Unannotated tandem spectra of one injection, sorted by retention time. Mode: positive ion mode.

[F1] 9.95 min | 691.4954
691.4957: 999; 691.2985: 7

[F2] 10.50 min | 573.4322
573.4320: 999; 133.0857: 12

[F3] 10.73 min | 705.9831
377.2156: 440; 333.1871: 386; 210.1089: 289;
188.1000: 494; 177.1127: 670; 166.0918: 613;
144.0775: 545; 133.0876: 999

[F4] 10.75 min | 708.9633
708.9667: 999; 333.1873: 109; 177.1108: 69;
144.0774: 154; 133.0819: 82

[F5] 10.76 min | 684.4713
377.2155: 517; 177.1133: 463; 166.0856: 327;
144.0727: 999; 133.0864: 697

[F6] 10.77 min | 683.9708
485.3447: 317; 421.2298: 267; 333.1960: 335;
232.1348: 306; 221.1367: 317; 210.1164: 262;
188.0976: 376; 177.1097: 999; 166.0899: 579;
144.0771: 538; 133.0856: 639

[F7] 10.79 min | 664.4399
664.4340: 999; 377.2146: 47; 177.1129: 50;
166.0893: 48; 144.0775: 70; 133.0847: 57

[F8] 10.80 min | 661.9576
659.4767: 224; 657.3646: 231; 457.3070: 326;
421.2479: 242; 377.2096: 611; 333.1932: 235;
232.1307: 300; 221.1398: 371; 210.1152: 212;
178.1107: 252; 177.1117: 445; 166.0927: 436;
144.0772: 999; 133.0858: 854

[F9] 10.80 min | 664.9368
664.9353: 999; 441.3280: 55; 333.1899: 55;
177.1141: 45; 166.0906: 72; 144.0759: 103;
133.0849: 54

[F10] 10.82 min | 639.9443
485.3315: 418; 421.2386: 292; 377.2104: 466;
188.1047: 297; 177.1137: 999; 144.0773: 597;
133.0861: 507

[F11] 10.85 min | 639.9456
421.2397: 623; 377.2175: 340; 333.1894: 803;
232.1285: 401; 221.1417: 501; 210.1138: 401;
199.0917: 337; 188.1076: 357; 177.1134: 553;
166.0876: 999; 144.0776: 941; 133.0859: 771

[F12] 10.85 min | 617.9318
615.4454: 999; 613.3635: 356; 421.2458: 281;
177.1119: 586; 166.0900: 493; 144.0770: 312;
133.0868: 702

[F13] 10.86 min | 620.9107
620.9104: 999; 421.2399: 49; 210.1199: 48;
177.1107: 79; 133.0849: 117

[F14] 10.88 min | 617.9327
615.4460: 391; 613.3343: 260; 385.3669: 181;
377.2183: 260; 221.1402: 274; 210.1166: 183;
188.1020: 274; 177.1147: 292; 166.0877: 195;
144.0772: 210; 134.0878: 165; 133.0870: 999;
117.0934: 279; 102.0703: 190

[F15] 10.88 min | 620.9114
620.9114: 999; 377.2130: 85; 177.1122: 82;
144.0771: 62; 133.0852: 88

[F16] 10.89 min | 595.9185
377.2154: 486; 199.0970: 262; 188.0990: 483;
177.1118: 514; 166.0897: 453; 144.0781: 438;
133.0858: 999

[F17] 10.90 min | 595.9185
569.3262: 300; 421.2370: 346; 333.1877: 318;
221.1439: 258; 188.1000: 516; 177.1112: 962;
166.0870: 244; 144.0773: 955; 133.0864: 999

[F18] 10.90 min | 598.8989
598.8969: 999; 420.2458: 89; 377.2173: 99;
177.1115: 225; 166.0840: 151; 165.0536: 102;
144.0768: 144

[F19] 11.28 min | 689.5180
689.5142: 999; 687.4951: 50

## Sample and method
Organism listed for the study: Homo sapiens
MS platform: maXis
Preparation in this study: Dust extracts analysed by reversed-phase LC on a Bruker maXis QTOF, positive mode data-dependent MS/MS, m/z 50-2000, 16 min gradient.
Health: no asthma
Material: child mattress dust
Title: Mattress Dust
